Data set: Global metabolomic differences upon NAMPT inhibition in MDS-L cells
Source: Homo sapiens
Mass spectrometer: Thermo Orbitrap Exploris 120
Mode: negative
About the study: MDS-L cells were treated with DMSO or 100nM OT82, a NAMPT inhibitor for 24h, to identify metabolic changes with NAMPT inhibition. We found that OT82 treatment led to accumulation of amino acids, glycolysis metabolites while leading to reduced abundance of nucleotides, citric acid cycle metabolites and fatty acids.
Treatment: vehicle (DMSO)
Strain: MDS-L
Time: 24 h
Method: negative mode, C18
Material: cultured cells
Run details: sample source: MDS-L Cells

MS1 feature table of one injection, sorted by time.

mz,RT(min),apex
732.971,0.80,1.5e5
628.954,0.80,1.4e5
494.996,0.80,1.1e5
620.967,0.81,3.9e5
784.974,0.81,3.1e5
582.980,0.81,3.0e5
576.952,0.81,2.9e5
669.479,0.81,2.7e5
937.001,0.81,2.5e5
712.963,0.81,2.5e5
688.973,0.81,2.5e5
294.093,0.81,2.4e5
606.971,0.81,2.4e5
673.028,0.81,2.2e5
739.502,0.81,2.2e5
910.994,0.81,2.2e5
792.483,0.81,2.1e5
914.987,0.81,1.9e5
869.992,0.81,1.9e5
293.012,0.81,1.7e5
695.963,0.81,1.7e5
575.495,0.81,1.6e5
594.961,0.81,1.5e5
925.019,0.81,1.5e5
696.962,0.81,1.5e5
655.959,0.81,1.5e5
932.027,0.81,1.5e5
818.968,0.81,1.4e5
893.953,0.81,1.4e5
747.489,0.81,1.3e5
858.011,0.81,1.3e5
676.994,0.81,1.2e5
891.527,0.81,1.2e5
623.940,0.81,1.1e5
814.018,0.81,1.1e5
741.004,0.81,1.1e5
731.992,0.81,3.4e5
768.021,0.81,3.3e5
802.014,0.81,3.3e5
780.981,0.81,3.2e5
647.972,0.81,3.1e5
721.959,0.81,3.0e5
895.998,0.81,3.0e5
966.959,0.81,2.8e5
787.988,0.81,2.8e5
698.500,0.81,2.8e5
912.952,0.81,2.8e5
873.985,0.81,2.7e5
840.970,0.81,2.6e5
798.045,0.81,2.6e5
860.995,0.81,2.5e5
751.960,0.81,2.4e5
458.100,0.81,2.4e5
843.016,0.81,2.3e5
866.978,0.81,2.3e5
944.007,0.81,2.3e5
376.096,0.81,2.2e5
779.960,0.81,2.2e5
903.985,0.81,2.2e5
732.016,0.81,2.1e5
487.001,0.81,2.0e5
794.966,0.81,2.0e5
764.976,0.81,2.0e5
955.988,0.81,2.0e5
703.473,0.81,1.8e5
592.028,0.81,1.7e5
838.042,0.81,1.6e5
540.103,0.81,1.6e5
903.507,0.81,1.4e5
665.486,0.81,1.0e5
867.480,0.81,9.7e4
813.995,0.82,3.5e5
635.992,0.82,3.5e5
594.990,0.82,3.4e5
961.048,0.82,3.1e5
623.982,0.82,2.6e5
809.022,0.82,2.2e5
860.938,0.82,2.0e5
792.965,0.82,1.9e5
464.959,0.82,1.8e5
831.035,0.82,1.8e5
316.984,0.82,1.7e5
884.018,0.82,1.6e5
874.969,0.82,1.5e5
810.002,0.82,1.4e5
861.963,0.82,1.3e5
862.506,0.82,1.3e5
689.953,0.82,1.2e5
743.973,0.82,3.4e5
970.993,0.82,2.3e5
650.490,0.82,2.3e5
533.992,0.82,2.2e5
686.018,0.82,2.0e5
920.046,0.82,1.6e5
821.505,0.82,1.5e5
659.001,0.82,1.2e5
693.963,0.82,1.1e5
587.476,0.82,1.1e5
572.959,0.82,1.0e5
884.956,0.83,3.1e5
616.974,0.83,1.9e5
93.021,0.83,1.9e5
765.985,0.83,1.7e5
874.487,0.83,1.7e5
713.973,0.83,1.5e5
919.958,0.83,1.3e5
755.976,0.83,1.3e5
638.947,0.83,1.3e5
727.521,0.83,1.1e5
676.964,0.83,3.7e5
717.966,0.83,3.1e5
691.492,0.83,2.9e5
705.986,0.83,2.9e5
635.963,0.83,2.7e5
825.976,0.83,2.3e5
640.964,0.83,1.9e5
684.952,0.83,1.7e5
654.962,0.83,1.6e5
565.969,0.83,1.5e5
496.010,0.83,1.5e5
927.971,0.83,1.2e5
568.488,0.83,9.0e4
740.480,0.83,8.0e4
813.015,0.83,3.6e5
727.019,0.83,3.6e5
758.967,0.83,3.2e5
710.480,0.83,3.2e5
616.497,0.83,3.0e5
698.977,0.83,2.9e5
740.958,0.83,2.7e5
942.940,0.83,2.5e5
803.962,0.83,2.5e5
739.979,0.83,2.4e5
799.969,0.83,2.3e5
761.013,0.83,2.3e5
648.951,0.83,2.3e5
773.495,0.83,2.1e5
500.977,0.83,2.0e5
881.972,0.83,2.0e5
683.982,0.83,1.8e5
481.983,0.83,1.8e5
788.490,0.83,1.7e5
799.000,0.83,1.7e5
934.954,0.83,1.6e5
587.981,0.83,1.6e5
650.968,0.83,1.5e5
929.991,0.83,1.5e5
829.492,0.83,1.5e5
807.990,0.83,1.4e5
142.996,0.83,1.4e5
814.974,0.83,1.3e5
699.000,0.83,1.3e5
737.963,0.83,1.2e5
793.463,0.83,1.2e5
442.002,0.83,1.2e5
822.983,0.83,1.1e5
763.941,0.83,1.0e5
868.924,0.83,9.5e4
900.971,0.83,8.2e4
657.498,0.84,3.2e5
545.973,0.84,2.4e5
891.025,0.84,2.1e5
722.966,0.84,1.9e5
538.975,0.84,1.8e5
776.010,0.84,1.8e5
907.979,0.84,1.7e5
601.979,0.84,1.6e5
115.051,0.84,1.3e5
900.930,0.84,1.2e5
826.956,0.84,8.8e4
716.997,0.84,3.5e5
895.018,0.84,2.1e5
657.976,0.84,2.0e5
833.963,0.84,1.9e5
561.981,0.84,1.5e5
602.977,0.84,1.5e5
599.961,0.84,1.3e5
399.980,0.84,1.2e5
754.948,0.84,1.1e5
669.957,0.85,2.4e5
736.965,0.85,1.9e5
113.993,0.85,1.8e5
852.951,0.85,1.8e5
633.956,0.85,1.4e5
673.973,0.85,1.2e5
606.007,0.85,1.0e5
820.917,0.85,7.8e4
596.954,0.85,6.4e4
306.981,0.85,3.3e5
658.955,0.85,2.7e5
628.967,0.85,1.4e5
778.935,0.85,1.3e5
115.040,0.85,1.0e5
414.006,0.85,9.8e4
471.991,0.85,9.3e4
278.986,0.86,2.4e5
688.944,0.86,2.1e5
494.949,0.86,1.9e5
606.941,0.86,1.4e5
730.929,0.86,1.4e5
